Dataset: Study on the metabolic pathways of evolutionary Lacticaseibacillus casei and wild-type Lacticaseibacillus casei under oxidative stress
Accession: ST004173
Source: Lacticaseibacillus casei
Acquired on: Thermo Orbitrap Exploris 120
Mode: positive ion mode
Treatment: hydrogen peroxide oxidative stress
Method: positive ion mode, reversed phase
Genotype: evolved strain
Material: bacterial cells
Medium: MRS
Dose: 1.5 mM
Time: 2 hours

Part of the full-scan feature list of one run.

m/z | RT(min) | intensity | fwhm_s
558.252 | 0.96 | 2.6e6 | 3
303.145 | 0.96 | 1.9e6 | 2
375.996 | 0.96 | 8.7e6 | 2
147.594 | 0.96 | 4.8e6 | 2
282.118 | 0.96 | 4.2e6 | 3
568.023 | 0.96 | 2.7e6 | 1
136.076 | 0.97 | 1.0e7 | 3
113.035 | 0.97 | 8.4e6 | 3
505.039 | 0.97 | 6.1e6 | 1
233.150 | 0.97 | 5.9e6 | 3
294.181 | 0.97 | 4.7e6 | 2
289.139 | 0.97 | 3.4e6 | 2
275.171 | 0.97 | 8.7e6 | 2
486.231 | 0.97 | 6.1e6 | 3
330.998 | 0.97 | 2.9e6 | 2
633.074 | 0.97 | 2.7e6 | 1
347.059 | 0.97 | 2.6e6 | 5
375.188 | 0.97 | 2.5e6 | 3
200.103 | 0.97 | 2.5e6 | 6
258.145 | 0.97 | 2.0e6 | 4
123.044 | 0.97 | 1.9e6 | 2
213.123 | 0.98 | 1.4e7 | 7
271.001 | 0.98 | 5.5e6 | 2
229.975 | 0.98 | 5.4e6 | 3
313.012 | 0.98 | 4.0e6 | 2
442.054 | 0.98 | 3.8e6 | 2
359.017 | 0.98 | 2.7e6 | 2
314.092 | 0.98 | 2.5e6 | 2
224.996 | 0.98 | 1.9e6 | 3
113.035 | 0.98 | 1.1e7 | 2
74.096 | 0.98 | 2.8e6 | 2
216.098 | 0.98 | 2.1e6 | 2
331.198 | 0.99 | 4.2e6 | 2
237.135 | 0.99 | 1.0e7 | 2
322.143 | 0.99 | 6.3e6 | 3
326.124 | 0.99 | 5.2e6 | 3
133.515 | 0.99 | 4.7e6 | 3
414.198 | 0.99 | 4.5e6 | 4
345.225 | 0.99 | 4.0e6 | 2
501.231 | 0.99 | 3.9e6 | 3
283.129 | 0.99 | 3.9e6 | 2
389.239 | 0.99 | 3.2e6 | 2
375.224 | 0.99 | 3.0e6 | 2
485.308 | 0.99 | 2.9e6 | 2
491.757 | 0.99 | 2.7e6 | 3
408.198 | 0.99 | 2.3e6 | 6
297.108 | 0.99 | 7.4e6 | 2
173.116 | 0.99 | 5.6e6 | 2
306.167 | 0.99 | 5.1e6 | 3
188.116 | 0.99 | 3.6e6 | 2
491.210 | 1.00 | 3.6e6 | 3
284.161 | 1.00 | 1.9e6 | 4
472.204 | 1.00 | 7.7e6 | 2
526.262 | 1.00 | 4.2e6 | 2
328.174 | 1.00 | 3.8e6 | 4
231.631 | 1.00 | 2.0e6 | 2
345.177 | 1.01 | 7.4e6 | 3
262.140 | 1.01 | 6.7e6 | 2
212.103 | 1.01 | 5.1e6 | 2
90.507 | 1.01 | 2.9e6 | 7
180.136 | 1.01 | 2.6e6 | 2
405.198 | 1.01 | 3.6e6 | 2
188.121 | 1.01 | 2.8e6 | 2
289.151 | 1.02 | 4.5e6 | 2
269.161 | 1.02 | 4.4e6 | 3
107.599 | 1.02 | 3.0e6 | 2
362.086 | 1.02 | 2.5e6 | 3
190.071 | 1.02 | 2.5e6 | 2
252.132 | 1.02 | 2.1e6 | 2
451.711 | 1.02 | 5.2e6 | 2
261.090 | 1.02 | 2.8e6 | 3
304.150 | 1.03 | 1.2e7 | 2
171.113 | 1.03 | 3.3e6 | 2
184.618 | 1.03 | 2.4e6 | 3
542.186 | 1.03 | 3.5e6 | 3
517.225 | 1.03 | 2.8e6 | 4
236.150 | 1.04 | 1.2e7 | 4
574.247 | 1.04 | 1.1e7 | 3
123.044 | 1.04 | 9.4e6 | 1
303.166 | 1.04 | 6.6e6 | 3
554.305 | 1.04 | 2.7e6 | 2
442.165 | 1.04 | 2.4e6 | 2
180.124 | 1.04 | 2.2e6 | 2
558.750 | 1.04 | 5.0e6 | 2
471.293 | 1.04 | 3.8e6 | 3
424.171 | 1.04 | 2.9e6 | 2
447.220 | 1.04 | 2.1e6 | 2
357.189 | 1.04 | 2.1e6 | 2
123.044 | 1.05 | 1.1e7 | 1
412.171 | 1.05 | 7.1e6 | 2
147.044 | 1.05 | 6.2e6 | 2
119.049 | 1.05 | 5.2e6 | 2
183.078 | 1.05 | 4.8e6 | 2
268.104 | 1.05 | 4.1e6 | 2
375.187 | 1.05 | 2.7e6 | 4
363.155 | 1.05 | 2.3e6 | 2
186.956 | 1.05 | 2.1e6 | 6
319.161 | 1.05 | 2.0e6 | 2
315.655 | 1.05 | 6.9e6 | 2
334.161 | 1.05 | 5.4e6 | 2
194.139 | 1.05 | 4.6e6 | 3
417.246 | 1.05 | 2.5e6 | 2
317.495 | 1.05 | 2.4e6 | 2
367.171 | 1.05 | 2.0e6 | 2
689.274 | 1.06 | 6.4e6 | 3
361.172 | 1.06 | 3.9e6 | 3
252.073 | 1.06 | 3.2e6 | 2
331.234 | 1.06 | 2.4e6 | 2
258.145 | 1.06 | 2.4e6 | 4
398.203 | 1.06 | 2.2e6 | 3
314.171 | 1.06 | 2.2e6 | 3
254.161 | 1.06 | 1.4e7 | 4
306.166 | 1.06 | 8.7e6 | 2
440.166 | 1.06 | 8.6e6 | 2
231.098 | 1.06 | 4.1e6 | 3
161.597 | 1.06 | 4.1e6 | 2
286.151 | 1.06 | 3.8e6 | 2
542.257 | 1.06 | 3.1e6 | 7
489.231 | 1.06 | 3.0e6 | 2
322.187 | 1.06 | 2.6e6 | 2
290.135 | 1.06 | 2.3e6 | 2
515.246 | 1.06 | 2.3e6 | 2
429.209 | 1.06 | 2.3e6 | 3
102.103 | 1.06 | 2.2e6 | 2
230.102 | 1.06 | 2.1e6 | 2
333.177 | 1.06 | 2.1e6 | 4
86.096 | 1.06 | 6.1e6 | 1
345.225 | 1.06 | 5.2e6 | 2
201.627 | 1.06 | 5.0e6 | 2
300.144 | 1.06 | 4.8e6 | 2
173.116 | 1.06 | 4.4e6 | 2
188.116 | 1.06 | 3.2e6 | 3
422.214 | 1.06 | 3.1e6 | 3
131.118 | 1.06 | 2.2e6 | 2
242.186 | 1.06 | 2.0e6 | 2
169.607 | 1.06 | 2.0e6 | 3
318.166 | 1.07 | 9.2e6 | 2
232.129 | 1.07 | 7.7e6 | 4
279.137 | 1.07 | 4.1e6 | 2
176.092 | 1.07 | 3.9e6 | 2
320.182 | 1.07 | 3.5e6 | 2
288.203 | 1.07 | 3.4e6 | 3
111.020 | 1.07 | 3.1e6 | 7
317.218 | 1.07 | 2.7e6 | 2
180.136 | 1.07 | 2.5e6 | 2
270.193 | 1.07 | 2.3e6 | 2
259.093 | 1.07 | 1.4e7 | 2
577.247 | 1.07 | 1.3e7 | 2
364.065 | 1.07 | 8.1e6 | 3
299.172 | 1.07 | 8.1e6 | 2
428.262 | 1.07 | 7.2e6 | 2
110.020 | 1.07 | 6.9e6 | 6
334.678 | 1.07 | 6.0e6 | 2
348.177 | 1.07 | 4.9e6 | 2
289.151 | 1.07 | 4.7e6 | 2
327.166 | 1.07 | 4.4e6 | 3
388.207 | 1.07 | 4.0e6 | 2
329.193 | 1.07 | 3.9e6 | 2
270.156 | 1.07 | 3.3e6 | 2
329.182 | 1.07 | 2.9e6 | 2
159.113 | 1.07 | 2.6e6 | 3
351.176 | 1.07 | 2.2e6 | 2
646.268 | 1.07 | 2.1e6 | 2
98.512 | 1.08 | 9.3e6 | 6
402.199 | 1.08 | 8.7e6 | 2
290.171 | 1.08 | 7.9e6 | 2
209.128 | 1.08 | 7.1e6 | 2
388.183 | 1.08 | 4.7e6 | 2
381.187 | 1.08 | 2.9e6 | 2
181.126 | 1.08 | 2.9e6 | 2
278.664 | 1.08 | 2.2e6 | 2
84.081 | 1.08 | 2.1e6 | 2
376.171 | 1.08 | 2.1e6 | 2
418.193 | 1.08 | 2.1e6 | 2
631.269 | 1.08 | 1.9e6 | 3
243.098 | 1.08 | 1.4e7 | 2
87.100 | 1.08 | 1.1e7 | 1
107.599 | 1.08 | 9.3e6 | 1
345.177 | 1.08 | 7.4e6 | 3
277.148 | 1.08 | 6.6e6 | 2
357.177 | 1.08 | 6.4e6 | 2
202.623 | 1.08 | 6.1e6 | 2
296.160 | 1.08 | 4.4e6 | 2
130.602 | 1.08 | 3.3e6 | 2
479.223 | 1.08 | 2.4e6 | 2
345.213 | 1.08 | 2.4e6 | 1
225.087 | 1.08 | 2.4e6 | 2
312.649 | 1.08 | 2.3e6 | 2
746.314 | 1.08 | 2.2e6 | 2
171.076 | 1.08 | 2.1e6 | 2
599.279 | 1.08 | 2.1e6 | 2
276.155 | 1.09 | 1.1e7 | 3
406.207 | 1.09 | 9.6e6 | 2
311.124 | 1.09 | 6.8e6 | 2
434.717 | 1.09 | 5.6e6 | 2
372.188 | 1.09 | 1.2e7 | 4
414.198 | 1.09 | 1.1e7 | 3
422.250 | 1.09 | 6.1e6 | 2
355.198 | 1.09 | 3.4e6 | 3
209.637 | 1.09 | 3.3e6 | 3
